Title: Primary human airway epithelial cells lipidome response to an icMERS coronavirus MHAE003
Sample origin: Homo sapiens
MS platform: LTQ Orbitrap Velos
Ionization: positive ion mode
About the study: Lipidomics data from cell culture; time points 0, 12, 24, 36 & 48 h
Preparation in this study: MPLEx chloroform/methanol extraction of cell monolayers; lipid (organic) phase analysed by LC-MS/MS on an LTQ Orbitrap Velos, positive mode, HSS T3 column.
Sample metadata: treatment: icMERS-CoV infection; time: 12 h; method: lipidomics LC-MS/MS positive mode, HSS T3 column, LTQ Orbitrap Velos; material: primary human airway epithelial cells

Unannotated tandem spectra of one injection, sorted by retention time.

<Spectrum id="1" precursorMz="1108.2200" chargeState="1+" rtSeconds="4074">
<Mz>552.824 553.829 554.811 555.813 556.811</Mz>
<rel>15.8 65.1 100.0 66.8 16.5</rel>
</Spectrum>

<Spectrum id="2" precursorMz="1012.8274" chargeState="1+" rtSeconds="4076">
<Mz>408.396 436.447 464.504 549.669 577.711 605.747 995.223</Mz>
<rel>56.4 26.0 28.3 20.6 32.0 100.0 4.4</rel>
</Spectrum>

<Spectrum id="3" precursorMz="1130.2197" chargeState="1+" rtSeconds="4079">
<Mz>127.825 194.169 263.133 353.795 501.373 541.243 552.607 577.606 578.622 982.865</Mz>
<rel>5.5 7.0 6.9 6.5 12.3 7.7 100.0 7.5 98.4 7.4</rel>
</Spectrum>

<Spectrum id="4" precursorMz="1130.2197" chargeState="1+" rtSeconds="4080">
<Mz>552.827 553.948 577.933 578.862</Mz>
<rel>65.2 6.3 6.5 100.0</rel>
</Spectrum>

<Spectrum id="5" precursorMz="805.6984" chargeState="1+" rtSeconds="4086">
<Mz>184.155 491.952 505.747 524.892 547.643 551.224 553.791 567.758 606.871 620.867 664.928 666.014 681.941 743.142 746.030 746.841 748.011 749.854 759.294 760.199 761.222 770.127 774.101 775.944 787.440 788.084 789.072 791.742</Mz>
<rel>22.7 6.7 6.7 8.4 8.5 6.3 8.9 6.5 14.8 9.0 10.0 8.1 19.1 6.3 34.1 12.2 15.0 10.6 6.8 7.9 10.3 12.9 10.8 7.1 14.8 100.0 38.5 6.2</rel>
</Spectrum>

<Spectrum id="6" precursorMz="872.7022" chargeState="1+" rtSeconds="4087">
<Mz>184.153 687.851 854.203 855.087</Mz>
<rel>48.8 100.0 6.0 12.7</rel>
</Spectrum>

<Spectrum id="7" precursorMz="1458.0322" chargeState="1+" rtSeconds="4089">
<Mz>577.732 811.856 849.261 851.777 852.775 853.569 854.769 855.854 857.212 864.895 879.871 880.758 882.986 891.858 896.736 898.819 913.017 993.986 1159.650 1285.555 1303.380 1313.525 1349.637 1380.724 1398.641 1426.898 1440.644 1441.623</Mz>
<rel>53.8 29.6 23.0 35.6 53.9 37.3 97.5 75.5 48.2 39.3 27.9 22.9 33.1 22.3 36.9 47.7 38.8 21.7 37.7 25.0 33.2 31.8 22.0 21.2 29.6 33.7 100.0 99.5</rel>
</Spectrum>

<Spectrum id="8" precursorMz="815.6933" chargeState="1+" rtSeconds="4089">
<Mz>184.096 185.095 364.352 393.469 496.687 518.754 519.732 520.596 544.685 545.640 546.664 547.611 548.708 569.675 570.623 572.730 573.795 574.674 630.770 780.974 797.345 798.023 798.932 799.938</Mz>
<rel>100.0 5.1 7.5 6.7 24.6 5.7 5.2 8.1 7.4 14.7 41.1 10.1 14.7 4.5 10.0 10.7 4.8 12.5 21.3 6.1 8.8 42.5 49.7 5.6</rel>
</Spectrum>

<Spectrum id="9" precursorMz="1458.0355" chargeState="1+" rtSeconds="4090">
<Mz>579.654 604.873 606.026 606.747 607.805 739.872 850.914 851.831 852.711 853.656 854.628 855.649 867.680 877.877 878.837 880.648 881.943 882.790 1023.199 1040.300 1170.243 1173.144 1219.131 1226.180 1244.787 1414.716 1421.646 1440.350</Mz>
<rel>16.0 41.0 22.8 33.0 30.0 14.5 15.2 52.0 56.2 43.7 47.7 26.0 42.1 28.8 18.2 100.0 86.7 14.2 15.4 15.6 20.4 16.8 12.9 19.6 42.2 40.3 22.0 62.7</rel>
</Spectrum>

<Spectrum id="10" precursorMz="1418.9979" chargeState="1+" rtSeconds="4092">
<Mz>565.767 715.941 805.907 808.769 817.798 820.833 825.839 826.689 838.821 843.864 854.054 854.817 869.735 871.800 873.047 1062.354 1164.088 1208.447 1217.808 1228.915 1274.397 1288.562 1317.624 1329.747 1358.522 1360.596 1380.764 1400.657</Mz>
<rel>27.1 28.3 58.3 32.1 31.3 23.5 47.2 80.0 38.5 54.7 40.8 69.4 23.0 100.0 28.3 40.7 94.6 31.2 23.2 25.3 40.3 27.8 38.1 30.7 24.3 38.4 31.7 51.2</rel>
</Spectrum>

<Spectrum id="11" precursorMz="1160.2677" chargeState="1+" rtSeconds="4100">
<Mz>296.331 300.325 352.394 356.388 534.596 552.607 590.658 608.669</Mz>
<rel>27.1 27.5 5.9 11.9 5.4 91.5 4.9 100.0</rel>
</Spectrum>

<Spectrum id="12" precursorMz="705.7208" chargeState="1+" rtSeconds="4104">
<Mz>184.195 398.684 564.819 574.871 579.713 632.171 644.969 645.932 647.000 647.981 661.119 669.947 672.041 673.125 687.061 687.933 688.867</Mz>
<rel>20.6 6.5 8.5 10.3 10.6 4.4 4.1 9.7 5.1 5.2 4.6 12.6 4.5 4.0 34.5 100.0 29.2</rel>
</Spectrum>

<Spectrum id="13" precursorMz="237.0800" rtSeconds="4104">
<Mz>116.968 134.978 195.036 237.083</Mz>
<rel>44.9 6.2 100.0 11.8</rel>
</Spectrum>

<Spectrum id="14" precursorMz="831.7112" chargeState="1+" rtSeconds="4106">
<Mz>184.121 185.045 521.769 523.789 547.585 549.787 562.982 575.661 579.457 646.838 647.725 689.861 690.937 705.868 746.733 755.695 771.932 772.992 773.998 775.667 785.264 786.163 795.943 797.022 800.170 813.107 814.016 814.908</Mz>
<rel>95.5 8.3 10.0 5.0 4.7 5.9 6.9 8.8 6.4 11.1 5.7 5.6 89.6 11.8 5.5 5.8 11.0 10.6 17.8 5.7 5.6 5.9 7.7 4.9 5.3 27.9 100.0 14.4</rel>
</Spectrum>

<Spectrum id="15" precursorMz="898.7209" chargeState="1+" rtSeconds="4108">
<Mz>184.107 184.991 613.717 634.846 713.792 785.949 838.934 839.989 840.982 864.077 880.157 881.084 882.047</Mz>
<rel>100.0 5.5 4.9 5.8 10.9 4.6 6.4 6.4 4.8 4.7 22.2 48.6 6.0</rel>
</Spectrum>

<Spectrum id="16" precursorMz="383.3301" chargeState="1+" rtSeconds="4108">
<Mz>107.115 109.150 157.157 163.187 239.300 247.312 271.319 327.214 365.402</Mz>
<rel>5.5 4.1 11.0 10.9 4.8 12.6 6.4 5.2 100.0</rel>
</Spectrum>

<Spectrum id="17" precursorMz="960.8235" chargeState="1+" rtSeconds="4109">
<Mz>479.655 605.760 641.710 643.848 659.872 679.724 705.944 898.098 903.098 908.025 910.152 926.010 942.442 943.189 944.052 944.835</Mz>
<rel>4.0 67.9 22.7 19.9 6.9 5.0 4.5 4.4 6.5 41.6 34.0 91.9 18.6 44.0 100.0 5.2</rel>
</Spectrum>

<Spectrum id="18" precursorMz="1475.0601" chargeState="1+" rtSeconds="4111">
<Mz>575.793 603.729 604.966 717.954 746.908 752.010 801.849 853.776 854.741 855.968 871.751 872.829 873.798 874.823 881.734 882.648 897.842 899.171 899.843 900.849 902.084 915.352 1111.265 1193.204 1385.789 1456.489 1457.941</Mz>
<rel>15.0 10.9 4.7 8.2 4.6 5.4 4.2 49.0 29.2 5.8 88.5 53.7 6.6 4.4 50.1 39.2 5.1 20.8 100.0 53.5 5.3 4.1 4.5 6.0 5.1 4.1 19.8</rel>
</Spectrum>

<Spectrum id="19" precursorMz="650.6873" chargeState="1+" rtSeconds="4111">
<Mz>592.866 615.860 632.910 633.873</Mz>
<rel>100.0 5.8 45.6 13.2</rel>
</Spectrum>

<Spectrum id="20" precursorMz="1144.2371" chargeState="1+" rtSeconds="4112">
<Mz>515.581 531.501 535.525 540.672 541.592 552.752 556.624 557.642 566.922 568.816 578.865 583.662 592.809 747.720 788.917 805.946 891.951 914.275 954.210 1003.194 1011.392 1084.369 1108.305 1109.110 1112.356 1126.428 1127.416 1135.585</Mz>
<rel>13.5 13.4 11.8 38.8 15.0 36.9 9.4 30.6 18.7 8.5 32.3 14.0 100.0 8.5 8.8 17.7 21.0 9.3 8.9 8.6 9.8 24.3 15.9 8.8 22.5 37.9 24.3 10.6</rel>
</Spectrum>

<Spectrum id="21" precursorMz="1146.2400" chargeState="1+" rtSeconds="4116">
<Mz>391.668 489.593 529.638 534.981 538.820 552.784 553.882 561.710 566.872 580.873 584.704 585.846 592.859 593.956 594.936 622.901 906.134 1005.272 1058.557 1070.382 1074.397 1086.552 1097.351 1102.364 1114.333 1128.257</Mz>
<rel>4.7 6.8 6.3 5.5 4.5 59.4 4.5 34.5 4.4 8.9 6.4 12.9 8.1 10.0 91.3 8.2 4.3 5.2 4.4 6.5 11.9 6.7 9.2 4.3 100.0 17.8</rel>
</Spectrum>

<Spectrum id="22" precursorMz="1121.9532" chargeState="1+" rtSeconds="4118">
<Mz>279.268 339.292 348.363 388.393 391.405 431.434 463.463 487.982 529.411 642.676 751.928 795.582 1003.750 1013.985</Mz>
<rel>9.6 5.0 7.0 100.0 14.1 7.2 6.1 4.1 12.9 4.2 4.2 4.7 4.3 4.2</rel>
</Spectrum>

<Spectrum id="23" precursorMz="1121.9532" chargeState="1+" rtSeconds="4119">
<Mz>388.476 529.580 561.603 702.765 1050.145 1073.253 1089.585 1090.223</Mz>
<rel>5.9 5.9 40.6 4.0 11.4 5.0 4.2 100.0</rel>
</Spectrum>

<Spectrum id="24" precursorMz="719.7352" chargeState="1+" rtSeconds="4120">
<Mz>184.169 525.882 577.686 578.742 659.864 660.847 661.865 662.861 663.942 683.925 684.945 691.884 700.973 701.933 702.924</Mz>
<rel>12.2 10.7 8.9 77.0 18.0 6.9 11.7 17.8 11.0 13.5 5.8 4.4 35.3 100.0 25.9</rel>
</Spectrum>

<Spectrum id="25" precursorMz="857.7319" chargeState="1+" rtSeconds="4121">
<Mz>184.181 185.118 519.693 538.805 551.685 552.695 586.732 592.793 601.725 672.841 716.021 716.929 746.277 772.891 783.987 797.306 798.126 798.940 799.972 801.891 812.161 816.084 821.339 822.233 827.974 839.236 840.104 840.984</Mz>
<rel>45.4 5.1 4.2 5.8 6.3 5.6 4.3 4.2 7.1 7.3 4.4 26.4 6.5 12.7 4.7 4.2 24.2 7.4 14.6 48.7 8.0 5.1 6.0 8.9 5.2 22.7 100.0 28.6</rel>
</Spectrum>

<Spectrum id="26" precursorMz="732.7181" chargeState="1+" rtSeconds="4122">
<Mz>184.073</Mz>
<rel>100.0</rel>
</Spectrum>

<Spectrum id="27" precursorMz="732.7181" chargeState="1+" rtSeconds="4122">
<Mz>184.188 591.814 603.997 674.196 675.007 675.985 697.009 700.993 705.055 713.982 714.970 715.902</Mz>
<rel>56.2 5.5 4.8 6.4 4.2 8.0 5.5 4.1 4.0 36.7 100.0 13.4</rel>
</Spectrum>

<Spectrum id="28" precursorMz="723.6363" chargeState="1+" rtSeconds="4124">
<Mz>368.653 386.464 471.570 578.898 592.947 596.550 597.633 599.814 606.994 611.827 625.882 648.761 659.964 661.143 662.895 664.078 664.953 665.940 677.922 678.952 679.770 680.782 681.864 686.969 688.069 705.021 705.875 706.779</Mz>
<rel>5.8 7.3 6.0 23.8 8.0 18.7 7.0 17.0 12.4 6.9 22.9 6.4 7.0 9.3 10.4 12.3 8.5 18.6 5.6 7.7 7.9 12.3 15.6 6.4 12.1 58.6 100.0 49.9</rel>
</Spectrum>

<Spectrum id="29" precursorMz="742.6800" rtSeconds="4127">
<Mz>495.679 496.670 497.671 523.732 524.703 525.700 552.755 553.733 601.836 723.969 724.995</Mz>
<rel>24.5 80.9 100.0 12.2 39.0 61.3 5.3 9.7 5.4 9.7 9.2</rel>
</Spectrum>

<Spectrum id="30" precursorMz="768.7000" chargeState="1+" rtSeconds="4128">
<Mz>493.709 494.663 495.666 496.675 497.673 521.678 522.674 523.675 549.721 550.733 551.721 578.766 579.796 627.831 709.878 725.798 750.990 751.930</Mz>
<rel>4.1 16.3 31.8 55.6 46.6 29.0 86.9 100.0 10.1 35.7 54.2 6.1 9.8 6.1 6.1 4.8 11.2 27.1</rel>
</Spectrum>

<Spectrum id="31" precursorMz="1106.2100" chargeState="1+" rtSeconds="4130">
<Mz>552.607 553.610 554.613</Mz>
<rel>48.5 100.0 48.6</rel>
</Spectrum>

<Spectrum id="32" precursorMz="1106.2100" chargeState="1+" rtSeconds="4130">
<Mz>552.855 553.851 554.816</Mz>
<rel>50.2 100.0 49.0</rel>
</Spectrum>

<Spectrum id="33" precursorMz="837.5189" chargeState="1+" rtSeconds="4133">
<Mz>340.258 654.863 777.205 777.974 778.882 780.904 781.979 819.109 820.028 820.809</Mz>
<rel>19.0 4.5 5.6 23.2 100.0 27.3 21.1 22.8 30.2 32.1</rel>
</Spectrum>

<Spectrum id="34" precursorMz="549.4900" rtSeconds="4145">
<Mz>237.292 238.302 298.467</Mz>
<rel>75.7 36.2 100.0</rel>
</Spectrum>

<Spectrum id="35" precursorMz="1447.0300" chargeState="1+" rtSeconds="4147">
<Mz>548.604 575.771 576.891 577.787 717.848 825.616 843.802 846.960 848.866 851.795 853.678 854.716 871.757 872.763 874.130 881.902 882.775 887.982 899.903 900.684 1188.814 1221.272 1290.425 1329.181 1332.513 1353.891 1412.952 1429.698</Mz>
<rel>4.8 24.3 5.5 7.1 4.2 8.4 13.3 6.1 6.3 6.6 24.8 44.8 100.0 51.0 4.5 7.3 11.8 5.2 7.9 4.8 4.3 4.9 5.2 5.2 10.0 4.4 6.0 10.9</rel>
</Spectrum>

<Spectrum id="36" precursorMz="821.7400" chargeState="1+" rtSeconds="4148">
<Mz>519.624 520.651 521.651 522.637 523.653 524.631 547.677 548.682 549.667 550.677 551.742 569.655 574.675 575.680 576.709 577.719 578.746 595.665 603.739 604.733 765.875 787.017 804.045 804.978</Mz>
<rel>4.6 18.4 30.9 38.7 28.7 21.5 12.3 49.3 100.0 78.6 5.2 12.6 10.4 20.4 35.9 31.7 31.8 4.3 8.2 11.5 14.8 9.4 9.6 76.1</rel>
</Spectrum>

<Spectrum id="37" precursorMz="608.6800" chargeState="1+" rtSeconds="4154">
<Mz>590.013 590.912 591.845</Mz>
<rel>6.6 72.5 100.0</rel>
</Spectrum>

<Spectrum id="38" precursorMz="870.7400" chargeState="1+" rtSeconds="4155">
<Mz>184.094 546.647 547.654 548.644 549.669 550.666 551.657 570.662 571.667 572.630 573.671 574.669 575.647 597.675 598.687 599.682 600.699 601.708 602.656 603.743 625.736 627.813 685.831 835.961 852.111 853.226 853.999</Mz>
<rel>10.2 5.3 29.5 19.2 30.6 40.9 37.1 4.0 12.9 6.2 16.5 6.9 7.9 8.5 9.7 30.8 13.5 28.7 4.7 5.7 4.6 4.7 9.8 10.2 7.0 29.2 100.0</rel>
</Spectrum>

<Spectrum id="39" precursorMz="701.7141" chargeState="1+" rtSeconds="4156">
<Mz>267.270 295.346 309.349 323.373 337.329 379.444 393.465 435.515 463.526 491.682 505.728 519.728 533.759 547.787 561.737 575.770 589.671 603.804 613.813 617.777 641.842 643.874 645.843 655.854 665.893 683.093 683.903 684.813</Mz>
<rel>5.4 4.9 7.3 4.8 6.7 6.3 7.7 6.9 6.0 7.4 6.1 5.3 5.1 5.1 5.5 5.1 5.2 5.4 4.7 5.6 5.5 8.5 5.7 5.7 10.3 8.6 100.0 6.2</rel>
</Spectrum>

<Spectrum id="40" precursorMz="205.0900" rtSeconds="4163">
<Mz>94.986 105.049 117.109 147.162 149.177 149.816 159.140 161.089 163.204</Mz>
<rel>4.6 4.8 4.8 9.1 100.0 6.0 13.0 7.6 62.0</rel>
</Spectrum>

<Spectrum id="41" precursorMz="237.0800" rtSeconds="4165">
<Mz>116.968 134.979 195.036 237.083</Mz>
<rel>46.3 6.0 100.0 12.5</rel>
</Spectrum>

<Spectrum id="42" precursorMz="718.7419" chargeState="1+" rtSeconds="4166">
<Mz>184.139 577.707 662.908 683.915 699.938 700.985 701.926</Mz>
<rel>4.0 31.7 5.1 7.8 7.5 24.3 100.0</rel>
</Spectrum>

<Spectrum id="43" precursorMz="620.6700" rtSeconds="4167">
<Mz>602.888 603.904</Mz>
<rel>100.0 60.0</rel>
</Spectrum>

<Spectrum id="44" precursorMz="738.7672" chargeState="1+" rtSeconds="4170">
<Mz>439.708 521.655 580.923 597.674 606.893 607.898 608.914 631.931 647.966 650.966 656.005 666.761 670.027 673.964 676.047 678.949 679.819 680.916 682.988 685.974 694.710 695.786 703.260 703.891 720.323 720.935 721.919 729.681</Mz>
<rel>6.4 10.4 8.6 16.6 17.4 100.0 9.9 7.3 7.0 9.1 12.4 9.3 7.8 25.2 14.9 15.4 8.7 21.6 10.9 20.6 7.0 18.7 14.3 38.0 22.6 83.8 60.5 7.5</rel>
</Spectrum>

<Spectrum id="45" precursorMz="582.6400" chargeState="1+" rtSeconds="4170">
<Mz>296.678 297.695 324.727 325.743 352.772 353.879 563.349 564.164</Mz>
<rel>8.6 7.8 9.3 10.8 5.1 7.0 15.3 100.0</rel>
</Spectrum>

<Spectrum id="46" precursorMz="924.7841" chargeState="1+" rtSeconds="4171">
<Mz>439.525 467.539 483.567 491.540 493.517 495.589 509.540 521.581 537.665 549.661 575.722 577.722 593.707 605.751 621.794 653.818 719.804 737.885 747.855 748.872 765.998 766.943 777.007 782.836 812.979 890.989 906.136 907.104</Mz>
<rel>17.8 100.0 9.9 28.7 34.4 9.0 66.6 7.8 11.2 9.5 15.7 64.9 43.3 13.9 8.5 12.2 8.0 37.2 22.7 59.0 23.9 12.2 6.8 14.1 8.0 15.1 10.0 16.9</rel>
</Spectrum>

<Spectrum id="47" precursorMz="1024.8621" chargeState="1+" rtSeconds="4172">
<Mz>464.500 543.709 561.679 589.745 686.807 714.771 784.828 1007.147</Mz>
<rel>78.4 6.6 100.0 5.0 40.4 18.6 17.3 12.5</rel>
</Spectrum>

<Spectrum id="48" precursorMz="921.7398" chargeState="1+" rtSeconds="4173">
<Mz>337.708 552.936 575.777 576.745 597.809 598.805 599.920 600.798 601.746 602.739 621.728 622.771 623.785 624.876 625.843 626.947 650.846 651.823 652.782 861.910 862.950 876.224 887.141 889.039 889.982 903.144 904.145 905.046</Mz>
<rel>4.6 21.2 10.7 16.7 9.4 6.5 18.6 24.5 23.7 44.8 7.1 7.1 9.5 20.0 7.3 8.3 7.3 6.8 7.5 46.6 37.7 6.3 22.1 6.7 4.3 9.0 35.4 100.0</rel>
</Spectrum>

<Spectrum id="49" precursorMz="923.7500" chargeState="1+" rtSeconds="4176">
<Mz>401.449 552.838 553.830 554.766 575.809 578.797 580.868 581.810 599.742 600.793 601.699 602.875 603.764 604.782 622.779 625.660 650.820 826.038 839.057 864.073 865.253 865.943 866.774 878.311 879.561 905.094 906.196 907.081</Mz>
<rel>5.4 17.9 20.6 8.0 6.3 6.3 8.6 11.2 11.6 8.2 10.0 10.3 12.0 6.0 17.7 8.8 16.8 6.1 10.2 21.8 23.7 100.0 14.7 6.0 5.8 12.4 62.7 31.0</rel>
</Spectrum>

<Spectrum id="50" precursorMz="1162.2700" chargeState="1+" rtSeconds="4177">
<Mz>580.639 581.642 582.645</Mz>
<rel>50.4 100.0 47.8</rel>
</Spectrum>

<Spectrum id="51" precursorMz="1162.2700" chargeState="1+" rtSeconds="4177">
<Mz>580.937 581.887 582.849</Mz>
<rel>54.0 100.0 51.4</rel>
</Spectrum>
